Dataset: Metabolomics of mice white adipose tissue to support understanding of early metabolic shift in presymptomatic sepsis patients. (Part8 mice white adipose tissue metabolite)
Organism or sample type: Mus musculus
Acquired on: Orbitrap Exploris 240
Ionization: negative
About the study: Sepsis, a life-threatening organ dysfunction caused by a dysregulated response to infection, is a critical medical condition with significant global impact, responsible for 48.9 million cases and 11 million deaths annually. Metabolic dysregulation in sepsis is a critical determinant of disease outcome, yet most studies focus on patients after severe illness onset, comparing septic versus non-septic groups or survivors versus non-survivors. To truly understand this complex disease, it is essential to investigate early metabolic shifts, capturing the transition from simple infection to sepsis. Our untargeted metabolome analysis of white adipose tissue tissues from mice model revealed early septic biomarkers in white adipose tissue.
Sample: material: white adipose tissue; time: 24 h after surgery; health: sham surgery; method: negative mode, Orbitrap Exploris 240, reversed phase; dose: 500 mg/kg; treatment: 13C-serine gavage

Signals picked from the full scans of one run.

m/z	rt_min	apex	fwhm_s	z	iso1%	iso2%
134.895	2.95	3.6e4	8	-	-	-
102.934	2.99	7.7e4	11	-	-	-
91.004	2.99	5.5e4	29	-	-	-
227.901	3.03	4.0e4	109	-	-	-
248.904	3.05	9.2e4	110	-	-	-
210.879	3.05	6.7e4	74	-	-	-
500.785	3.05	4.7e4	89	-	-	-
257.857	3.05	3.2e4	93	-	-	-
129.867	3.07	1.7e5	110	-	-	-
283.856	3.07	7.4e4	99	-	-	-
145.881	3.07	7.3e4	109	-	-	-
191.867	3.07	3.4e4	108	-	-	-
455.787	3.12	3.9e4	92	-	-	-
115.921	3.12	3.5e4	4	-	-	-
293.885	3.13	1.1e5	90	-	-	-
119.908	3.13	9.4e4	3	-	-	-
85.947	3.13	8.0e4	19	-	-	-
309.856	3.13	5.0e4	89	-	-	-
134.895	3.13	4.4e4	4	-	-	-
126.874	3.13	4.2e4	74	-	-	-
102.934	3.21	8.4e4	6	-	-	-
134.988	3.24	7.5e4	31	-	-	-
103.920	3.24	5.0e4	78	-	-	-
123.902	3.25	1.7e5	19	-	-	-
133.907	3.25	1.1e5	37	-	-	-
498.785	3.29	5.7e4	92	-	-	-
104.929	3.29	3.6e4	105	-	-	-
199.899	3.30	1.9e5	112	-	-	-
123.902	3.31	1.4e5	4	-	-	-
387.001	3.31	3.7e4	5	-	-	-
242.078	3.33	1.5e5	5	1	11	-
376.972	3.33	3.1e4	5	-	-	-
366.943	3.34	3.9e4	5	-	-	-
455.758	3.34	3.3e4	112	-	-	-
133.907	3.35	9.8e4	5	-	-	-
123.902	3.44	1.6e5	7	-	-	-
133.907	3.44	1.0e5	4	-	-	-
155.910	3.46	6.0e4	111	-	-	-
611.718	3.46	3.8e4	82	1	40	-
217.871	3.50	3.2e4	10	-	-	-
123.902	3.51	1.5e5	11	-	-	-
654.720	3.51	3.1e4	76	-	-	-
102.934	3.56	8.5e4	6	-	-	-
496.790	3.56	5.1e4	107	-	-	-
656.715	3.60	1.0e5	86	1	31	-
133.907	3.61	1.1e5	9	-	-	-
226.900	3.61	8.2e4	92	-	-	-
148.919	3.61	5.5e4	204	-	-	-
188.056	3.62	5.1e4	5	-	-	-
484.789	3.69	3.8e4	68	-	-	-
461.795	3.69	3.8e4	110	-	-	-
133.907	3.72	1.1e5	10	-	-	-
352.853	3.72	8.0e4	90	-	-	-
123.902	3.74	1.6e5	8	-	-	-
163.897	3.74	3.3e4	5	-	-	-
119.907	3.75	7.7e4	5	-	-	-
115.921	3.75	3.1e4	5	-	-	-
311.944	3.76	4.4e4	5	-	-	-
303.913	3.78	8.5e4	90	-	-	-
275.919	3.78	8.0e4	111	-	-	-
122.000	3.78	4.4e4	4	-	-	-
166.013	3.78	4.2e4	6	-	-	-
264.920	3.79	3.7e4	6	-	-	-
102.934	3.81	7.3e4	14	-	-	-
275.010	3.84	4.1e4	4	-	-	-
195.907	3.84	3.9e4	93	-	-	-
223.902	3.86	1.3e5	110	-	-	-
216.871	3.86	4.0e4	16	-	-	-
115.921	3.86	3.8e4	4	-	-	-
99.926	3.86	3.1e4	5	-	-	-
222.992	3.89	3.4e4	5	-	-	-
169.907	3.90	7.3e4	111	-	-	-
217.871	3.90	3.2e4	10	-	-	-
102.934	3.91	6.9e4	5	-	-	-
188.002	3.92	8.9e4	7	-	-	-
453.786	3.92	7.6e4	103	-	-	-
123.902	3.95	1.8e5	18	-	-	-
119.908	3.95	8.2e4	3	-	-	-
205.936	3.95	5.4e4	131	-	-	-
163.897	3.95	3.8e4	3	-	-	-
134.895	3.95	3.2e4	9	-	-	-
136.863	3.99	1.5e5	11	-	-	-
102.934	3.99	8.0e4	9	-	-	-
308.864	3.99	4.6e4	17	-	-	-
98.907	3.99	4.2e4	11	-	-	-
248.887	3.99	3.8e4	11	-	-	-
185.845	3.99	3.7e4	9	-	-	-
207.919	3.99	3.6e4	11	-	-	-
274.859	4.00	7.0e4	193	1	17	-
343.031	4.00	6.7e4	6	-	-	-
339.838	4.00	5.5e4	9	-	-	-
197.890	4.00	5.4e4	11	-	-	-
320.864	4.00	3.7e4	18	-	-	-
143.952	4.00	3.5e4	8	-	-	-
163.929	4.00	3.4e4	8	-	-	-
304.869	4.01	1.9e5	126	-	-	-
348.859	4.01	1.9e5	106	-	-	-
399.065	4.01	1.6e5	6	1	11	-
403.008	4.01	8.2e4	6	-	-	-
103.920	4.01	6.2e4	61	-	-	-
189.040	4.01	6.2e4	5	-	-	-
213.918	4.01	5.3e4	8	-	-	-
302.989	4.01	5.0e4	7	-	-	-
153.900	4.01	4.7e4	9	-	-	-
189.858	4.01	4.3e4	10	-	-	-
193.877	4.01	3.8e4	9	-	-	-
560.939	4.01	3.8e4	5	-	-	-
548.939	4.01	3.5e4	8	-	-	-
533.129	4.01	3.2e4	4	-	-	-
126.881	4.02	1.7e5	8	-	-	-
294.088	4.02	1.7e5	5	1	11	-
231.054	4.02	1.5e5	5	-	-	-
606.944	4.02	1.5e5	6	1	31	11
277.041	4.02	1.4e5	6	-	-	-
448.212	4.02	1.4e5	5	1	24	-
283.077	4.02	1.3e5	5	-	-	-
378.229	4.02	1.2e5	4	-	-	-
128.878	4.02	1.1e5	8	-	-	-
265.015	4.02	1.1e5	7	-	-	-
475.377	4.02	8.7e4	3	-	-	-
432.011	4.02	7.6e4	5	-	-	-
702.096	4.02	7.4e4	4	1	40	-
298.050	4.02	7.3e4	6	-	-	-
302.063	4.02	6.3e4	6	-	-	-
589.370	4.02	6.1e4	3	-	-	-
87.925	4.02	4.9e4	7	-	-	-
229.937	4.02	4.6e4	10	-	-	-
344.039	4.02	4.5e4	5	-	-	-
327.084	4.02	4.3e4	5	-	-	-
303.071	4.02	4.3e4	5	-	-	-
326.206	4.02	4.3e4	3	-	-	-
140.150	4.02	4.2e4	5	-	-	-
398.005	4.02	4.1e4	6	-	-	-
543.157	4.02	3.9e4	5	-	-	-
185.947	4.02	3.8e4	6	-	-	-
393.202	4.02	3.7e4	3	-	-	-
106.944	4.02	3.6e4	30	-	-	-
638.309	4.02	3.6e4	3	-	-	-
383.233	4.02	3.5e4	3	-	-	-
287.076	4.02	3.4e4	4	-	-	-
442.017	4.02	3.4e4	5	-	-	-
577.941	4.02	3.3e4	6	-	-	-
256.119	4.02	3.2e4	5	-	-	-
443.220	4.02	3.2e4	4	-	-	-
242.091	4.02	3.2e4	4	-	-	-
520.375	4.03	1.1e5	3	-	-	-
335.228	4.03	8.8e4	4	-	-	-
424.235	4.03	8.5e4	3	-	-	-
266.023	4.03	7.8e4	4	-	-	-
267.012	4.03	7.3e4	7	-	-	-
240.076	4.03	6.9e4	4	-	-	-
268.020	4.03	5.8e4	4	-	-	-
416.201	4.03	5.4e4	4	-	-	-
233.051	4.03	5.3e4	4	-	-	-
330.072	4.03	5.1e4	5	-	-	-
484.189	4.03	4.4e4	4	-	-	-
397.277	4.03	4.2e4	4	-	-	-
447.206	4.03	4.1e4	5	-	-	-
527.163	4.03	4.1e4	3	-	-	-
230.047	4.03	4.1e4	5	-	-	-
299.058	4.03	3.6e4	3	-	-	-
434.011	4.03	3.5e4	6	-	-	-
474.370	4.03	3.4e4	3	-	-	-
377.223	4.03	3.4e4	3	-	-	-
89.941	4.03	3.2e4	6	-	-	-
309.070	4.03	3.1e4	5	-	-	-
349.868	4.04	1.0e5	8	1	23	-
493.211	4.04	9.4e4	5	-	-	-
378.212	4.04	9.4e4	3	-	-	-
424.217	4.04	6.2e4	4	-	-	-
369.189	4.04	6.0e4	4	-	-	-
183.848	4.04	4.4e4	9	-	-	-
397.215	4.04	4.0e4	4	-	-	-
346.865	4.04	3.2e4	61	-	-	-
203.997	4.05	1.0e5	4	-	-	-
274.038	4.05	6.6e4	6	-	-	-
443.005	4.05	3.2e4	5	-	-	-
158.908	4.07	7.5e4	12	-	-	-
300.992	4.07	5.6e4	7	-	-	-
283.060	4.07	5.1e4	4	-	-	-
352.054	4.07	3.9e4	6	-	-	-
170.833	4.08	6.3e4	14	-	-	-
168.836	4.08	4.0e4	11	-	-	-
203.889	4.08	3.8e4	15	-	-	-
197.808	4.09	8.9e4	12	-	-	-
166.051	4.10	5.4e4	10	-	-	-
173.876	4.12	3.1e4	12	-	-	-
133.907	4.13	1.1e5	7	-	-	-
187.874	4.14	1.8e5	12	-	-	-
129.867	4.14	1.6e5	12	-	-	-
189.871	4.14	1.2e5	12	-	-	-
173.926	4.14	1.0e5	9	-	-	-
220.909	4.14	6.9e4	20	-	-	-
210.879	4.14	6.3e4	8	-	-	-
145.881	4.14	5.8e4	8	-	-	-
500.785	4.14	4.7e4	11	-	-	-
157.863	4.14	4.2e4	12	-	-	-
101.934	4.14	3.2e4	8	-	-	-
199.899	4.15	1.9e5	21	-	-	-
153.913	4.15	1.6e5	13	-	-	-
